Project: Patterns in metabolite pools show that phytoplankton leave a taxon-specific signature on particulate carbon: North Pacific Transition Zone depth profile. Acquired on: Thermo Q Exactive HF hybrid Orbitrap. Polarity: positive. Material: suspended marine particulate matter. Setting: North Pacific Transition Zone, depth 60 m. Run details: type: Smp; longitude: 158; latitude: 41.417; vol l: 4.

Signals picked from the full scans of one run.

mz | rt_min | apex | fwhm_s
239.175 | 2.83 | 3.7e4 | 16
121.072 | 2.83 | 3.5e4 | 27
245.150 | 2.83 | 3.3e4 | 22
275.143 | 2.86 | 4.8e4 | 82
241.004 | 2.86 | 4.2e4 | 25
208.108 | 2.88 | 3.3e4 | 29
399.394 | 2.88 | 3.3e4 | 22
168.096 | 2.90 | 9.3e4 | 24
276.092 | 2.90 | 3.2e4 | 8
167.007 | 2.91 | 8.3e4 | 62
209.129 | 2.93 | 3.5e4 | 6
124.041 | 2.94 | 9.3e4 | 13
218.129 | 2.96 | 4.1e4 | 41
203.129 | 3.00 | 3.8e4 | 50
166.117 | 3.00 | 3.7e4 | 33
71.061 | 3.00 | 3.3e4 | 23
204.124 | 3.02 | 4.2e4 | 46
414.260 | 3.02 | 4.0e4 | 53
388.197 | 3.02 | 3.4e4 | 11
89.035 | 3.02 | 3.4e4 | 16
148.097 | 3.05 | 8.3e4 | 24
244.119 | 3.05 | 4.4e4 | 26
117.102 | 3.05 | 3.9e4 | 53
280.154 | 3.05 | 3.6e4 | 6
192.138 | 3.05 | 3.5e4 | 29
241.155 | 3.06 | 2.4e5 | 341
166.061 | 3.06 | 1.1e5 | 11
131.082 | 3.06 | 1.1e5 | 19
370.234 | 3.06 | 1.1e5 | 203
102.075 | 3.06 | 5.1e4 | 156
348.155 | 3.06 | 3.9e4 | 14
421.233 | 3.06 | 3.6e4 | 20
192.088 | 3.06 | 3.2e4 | 11
73.077 | 3.08 | 4.2e4 | 43
105.045 | 3.09 | 4.9e4 | 271
176.093 | 3.09 | 3.2e4 | 18
445.274 | 3.11 | 1.1e5 | 258
400.973 | 3.11 | 4.9e4 | 55
323.175 | 3.11 | 3.9e4 | 50
354.940 | 3.12 | 1.1e5 | 97
